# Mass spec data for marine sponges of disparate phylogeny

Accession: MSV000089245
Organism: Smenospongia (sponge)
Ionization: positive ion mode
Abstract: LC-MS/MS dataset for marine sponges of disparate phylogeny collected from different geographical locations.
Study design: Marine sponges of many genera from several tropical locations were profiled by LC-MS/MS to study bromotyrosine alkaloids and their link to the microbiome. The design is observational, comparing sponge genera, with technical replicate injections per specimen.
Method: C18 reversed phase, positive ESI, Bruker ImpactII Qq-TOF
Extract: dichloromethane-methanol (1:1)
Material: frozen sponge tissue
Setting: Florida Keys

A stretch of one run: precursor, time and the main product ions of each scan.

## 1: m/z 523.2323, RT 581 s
	523.232; 100
	375.216; 17
	244.094; 16
	202.046; 11
	521.277; 10
	343.706; 9
	191.179; 9
	184.073; 9
	350.714; 5
	226.082; 4
	344.207; 4
	520.339; 4

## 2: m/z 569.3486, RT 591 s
	440.290; 100
	569.348; 80
	249.110; 44
	441.292; 29
	184.073; 29
	191.179; 24
	248.102; 11
	104.107; 11
	343.705; 9
	350.714; 9
	250.115; 5
	550.195; 5

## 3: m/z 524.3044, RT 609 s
	184.073; 100
	522.355; 38
	343.706; 27
	191.179; 20
	202.046; 20
	361.200; 19
	344.207; 16
	104.106; 8
	350.715; 8

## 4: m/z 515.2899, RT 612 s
	515.289; 100
	324.109; 60
	204.124; 16
	323.102; 12
	325.114; 12
	191.178; 12
	343.706; 11
	350.715; 7
	188.069; 7
	188.051; 7
	351.215; 5

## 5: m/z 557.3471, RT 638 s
	230.128; 100
	557.348; 57
	191.179; 53
	231.131; 15
	365.160; 10
	228.112; 7
	192.182; 7
	218.128; 5
	234.087; 5
	109.101; 4
	555.329; 4
	366.165; 4
	229.119; 4
	149.132; 4
	135.116; 4
	343.707; 4
	258.112; 3

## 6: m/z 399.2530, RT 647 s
	399.252; 100
	112.021; 11
	191.178; 9
	290.129; 9
	129.069; 8
	184.072; 7
	124.075; 6
	155.070; 6
	211.147; 6
	259.132; 6
	382.272; 5
	133.101; 5
	171.116; 5
	91.054; 4
	107.085; 4
	121.101; 3
	135.116; 3
	163.031; 3
	121.064; 3

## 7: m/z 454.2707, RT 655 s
	454.270; 100
	119.085; 12
	161.132; 12
	121.100; 11
	179.106; 9
	133.101; 8
	214.143; 8
	105.069; 8
	107.085; 8
	398.245; 8
	173.132; 5
	177.090; 5
	191.178; 5
	135.116; 4
	109.101; 4
	159.116; 4
	151.111; 4
	95.086; 4
	215.179; 3
	331.225; 3

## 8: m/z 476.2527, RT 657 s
	476.252; 100
	474.375; 4
	205.193; 4
	353.303; 4

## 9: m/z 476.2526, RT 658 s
	476.253; 100
	191.179; 2

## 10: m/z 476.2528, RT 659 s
	476.253; 100
	191.179; 2
	353.303; 2
	282.098; 1
	135.115; 1

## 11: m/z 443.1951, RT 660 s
	443.195; 100
	121.064; 12
	191.179; 11
	258.112; 7
	277.141; 5

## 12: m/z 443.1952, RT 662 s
	443.195; 100
	121.064; 7
	191.179; 7
	277.140; 4
	258.112; 4
	121.101; 3

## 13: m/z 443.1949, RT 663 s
	443.195; 100
	277.140; 5
	191.179; 5
	121.064; 5
	258.111; 3

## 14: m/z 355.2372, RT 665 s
	355.237; 100
	164.057; 80
	165.062; 11
	163.049; 7

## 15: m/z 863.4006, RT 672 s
	443.195; 100
	445.193; 24
	444.198; 24
	446.195; 6
	421.214; 3

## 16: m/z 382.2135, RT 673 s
	382.213; 100
	95.085; 19
	107.085; 18
	116.070; 16
	93.070; 16
	109.100; 13
	105.069; 12
	119.085; 10
	147.116; 10
	133.100; 9
	121.100; 8
	91.053; 8
	70.065; 7
	346.237; 7
	189.162; 6
	79.054; 6
	135.116; 6
	81.070; 6
	193.060; 5

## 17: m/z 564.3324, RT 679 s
	564.332; 100
	373.152; 53
	372.145; 14
	191.179; 11
	374.156; 10
	405.142; 7
	190.122; 5
	358.006; 4
	104.107; 3

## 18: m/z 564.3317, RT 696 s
	184.072; 100
	564.332; 68
	373.152; 35
	562.385; 31
	372.145; 10
	374.156; 8
	124.999; 6
	185.075; 6
	86.096; 5
	405.143; 5

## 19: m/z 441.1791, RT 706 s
	441.179; 100
	191.179; 4
	95.085; 3

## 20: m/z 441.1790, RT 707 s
	441.179; 100

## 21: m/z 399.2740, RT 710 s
	184.073; 100
	399.274; 53
	124.999; 11
	86.096; 7
	185.076; 5
	85.028; 4

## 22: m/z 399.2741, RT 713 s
	184.072; 100
	399.275; 57
	124.999; 13
	86.096; 10
	185.076; 6
	211.028; 3

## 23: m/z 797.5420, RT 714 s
	184.072; 100
	797.541; 33
	614.477; 13
	185.075; 5
	615.481; 5
	86.096; 4

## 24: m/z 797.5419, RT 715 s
	184.072; 100
	797.543; 30
	614.477; 14
	615.481; 6
	185.076; 6
	86.096; 4
	402.209; 4

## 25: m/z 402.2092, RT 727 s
	140.052; 100
	402.209; 46
	211.029; 19
	184.072; 11
	193.018; 8
	191.179; 7
	141.055; 6
	373.201; 5
	98.006; 5
	192.011; 5
	142.048; 4
	210.022; 4
	121.100; 3
	355.189; 3
	194.025; 3
	399.776; 3

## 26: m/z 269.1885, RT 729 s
	269.189; 100
	260.183; 28
	246.186; 23
	237.180; 11
	255.191; 9
	241.175; 6
	113.028; 4
	95.085; 3

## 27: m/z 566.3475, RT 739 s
	566.348; 100
	375.168; 41
	374.161; 26
	376.172; 11
	258.110; 7
	239.128; 3
	564.334; 2
	191.179; 2
	407.158; 2
	377.174; 2
	259.115; 1
	184.074; 1

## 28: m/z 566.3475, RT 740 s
	566.348; 100
	375.168; 47
	374.160; 32
	376.171; 11
	258.110; 7
	239.128; 3
	259.115; 2
	407.159; 2
	358.143; 1

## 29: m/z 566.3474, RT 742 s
	566.348; 100
	375.167; 46
	374.160; 31
	376.171; 10
	258.110; 7
	239.129; 3
	407.159; 2
	259.115; 2
	245.102; 1
	358.144; 1

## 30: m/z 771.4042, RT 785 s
	397.197; 100
	205.010; 72
	184.073; 50
	396.176; 28
	398.201; 23
	375.218; 19
	207.008; 18
	415.210; 17
	376.219; 15
	771.408; 13
	206.014; 8
	769.593; 6
	191.178; 5
	768.592; 5
	399.177; 5

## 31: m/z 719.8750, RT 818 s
	184.073; 100
	719.876; 32
	579.534; 10
	313.273; 9
	191.179; 8
	185.077; 6
	162.055; 6
	710.871; 5
	711.372; 5
	189.127; 4
	580.540; 4
	379.224; 4
	551.542; 3

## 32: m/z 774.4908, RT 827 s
	184.073; 100
	774.491; 15
	168.078; 12
	185.076; 6
	441.332; 5
	191.178; 4
	443.185; 3
	344.350; 3

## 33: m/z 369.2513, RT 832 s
	181.018; 100
	180.011; 27
	182.025; 15
	177.065; 6
	369.251; 3

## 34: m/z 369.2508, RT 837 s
	181.018; 100
	180.011; 29
	182.025; 13
	177.065; 6

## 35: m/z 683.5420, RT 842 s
	353.265; 100
	184.072; 48
	354.269; 21
	680.513; 6
	680.488; 5
	185.076; 5

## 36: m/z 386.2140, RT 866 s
	386.214; 100
	195.034; 80
	194.027; 14
	196.040; 13

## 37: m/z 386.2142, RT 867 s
	386.214; 100
	195.034; 75
	194.026; 13
	196.039; 12
	197.030; 4

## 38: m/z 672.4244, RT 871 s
	672.425; 100
	184.072; 70
	480.237; 25
	288.049; 12
	481.242; 8
	191.178; 4
	290.066; 4
	670.447; 3
	185.075; 2
	304.121; 2
	125.000; 2

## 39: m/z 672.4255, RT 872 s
	672.425; 100
	184.073; 55
	480.238; 26
	288.050; 12
	481.240; 8
	290.065; 3
	289.054; 2
	185.076; 2
	191.179; 2
	125.000; 2
	126.021; 2
	304.121; 2
	482.248; 2
	670.446; 2
	86.097; 2

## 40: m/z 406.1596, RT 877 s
	406.159; 100
	214.979; 84
	213.971; 37
	216.977; 26
	215.985; 18
	184.073; 5
	217.984; 5
	165.000; 3

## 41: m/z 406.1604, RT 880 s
	406.159; 100
	214.980; 67
	213.972; 29
	216.976; 23
	215.985; 19
	184.072; 10
	217.983; 5

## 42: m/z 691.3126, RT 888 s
	691.312; 100
	184.073; 58
	185.075; 3
	688.491; 3
	671.336; 2
	125.000; 2
	86.096; 2

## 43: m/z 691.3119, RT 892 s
	184.073; 100
	691.313; 35
	185.076; 5
	115.086; 3
	125.000; 3

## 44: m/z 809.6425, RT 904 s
	411.325; 100
	399.325; 89
	191.106; 48
	412.328; 29
	400.329; 24
	184.073; 22
	381.315; 16
	393.315; 12
	175.111; 8
	192.110; 8
	173.096; 7
	413.332; 4
	401.333; 4
	382.317; 4
	394.319; 3
	215.143; 3
	196.073; 3

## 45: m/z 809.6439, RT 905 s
	411.325; 100
	399.325; 79
	191.106; 45
	184.073; 31
	412.329; 28
	400.328; 25
	381.314; 15
	393.315; 11
	175.112; 7
	340.225; 7
	173.096; 7
	192.109; 5
	382.319; 5
	394.319; 4
	413.332; 4
	401.331; 3

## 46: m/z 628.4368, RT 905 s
	628.436; 100
	246.075; 96
	436.248; 82
	191.179; 31
	437.251; 25
	247.079; 15
	192.181; 5
	438.254; 5
	244.060; 4

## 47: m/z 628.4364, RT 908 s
	628.435; 100
	246.076; 87
	436.248; 77
	191.179; 29
	437.251; 24
	247.079; 13
	192.182; 5
	438.255; 4

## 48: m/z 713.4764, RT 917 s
	357.241; 100
	358.367; 78
	165.054; 31
	315.231; 28
	358.245; 24
	340.357; 24
	123.044; 22
	359.371; 16
	191.179; 12
	179.070; 9
	316.235; 6
	193.085; 6
	184.073; 5
	341.360; 5
	179.179; 4
	109.101; 4
	123.116; 4
	359.248; 3
	95.086; 3
	207.102; 3
	137.132; 3

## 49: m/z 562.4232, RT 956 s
	562.423; 100
	504.250; 11
	476.256; 9
	503.245; 7
	191.179; 6
	421.368; 6

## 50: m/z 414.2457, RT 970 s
	414.245; 100
	223.066; 55
	224.071; 9
	162.054; 8
	176.070; 4
	399.327; 3
	121.065; 3
	184.073; 3
	412.415; 3

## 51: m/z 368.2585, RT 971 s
	368.258; 100
	177.078; 69
	178.084; 14
	366.323; 5
	176.070; 5

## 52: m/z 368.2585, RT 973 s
	368.258; 100
	177.078; 84
	178.084; 15
	366.323; 7
	176.070; 6

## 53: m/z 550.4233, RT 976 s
	550.422; 100
	548.408; 12
	191.178; 6
	376.395; 4
	184.074; 4

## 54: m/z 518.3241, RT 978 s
	518.324; 100
	228.063; 12
	326.136; 6
	327.140; 3
	191.178; 2
	516.440; 2

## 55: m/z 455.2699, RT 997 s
	455.269; 100
	264.089; 83
	265.094; 18
	104.082; 6
	263.081; 5
	140.053; 3
	191.179; 3

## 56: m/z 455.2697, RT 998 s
	264.089; 100
	455.269; 97
	265.094; 20
	140.052; 7
	263.082; 7
	104.082; 5
	191.179; 3

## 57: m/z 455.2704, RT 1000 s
	455.269; 100
	264.089; 77
	265.095; 21
	140.053; 16
	104.082; 8
	263.081; 6
	191.180; 6
	262.088; 5
	219.034; 5

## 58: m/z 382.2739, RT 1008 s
	382.274; 100
	191.094; 75
	192.099; 14
	190.086; 3

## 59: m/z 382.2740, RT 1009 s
	382.274; 100
	191.094; 74
	192.099; 15
	190.086; 4

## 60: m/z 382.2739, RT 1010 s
	382.273; 100
	191.093; 66
	192.099; 13
	190.086; 4

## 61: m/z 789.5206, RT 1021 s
	789.519; 100
	184.073; 69
	191.179; 19
	567.321; 18
	376.141; 8
	568.324; 7
	372.382; 4
	185.076; 3
	599.346; 3
	192.182; 3
	757.494; 3
	168.079; 2
	758.498; 2
	569.328; 2
	377.145; 2

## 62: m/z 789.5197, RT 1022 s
	789.519; 100
	184.073; 87
	567.320; 20
	191.179; 19
	568.324; 7
	376.140; 7
	185.076; 5
	168.078; 4
	192.182; 3
	372.383; 3
	757.493; 3
	599.347; 3

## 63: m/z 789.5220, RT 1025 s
	184.073; 100
	789.519; 25
	191.179; 8
	349.271; 6
	185.077; 5
	567.321; 5
	125.000; 4
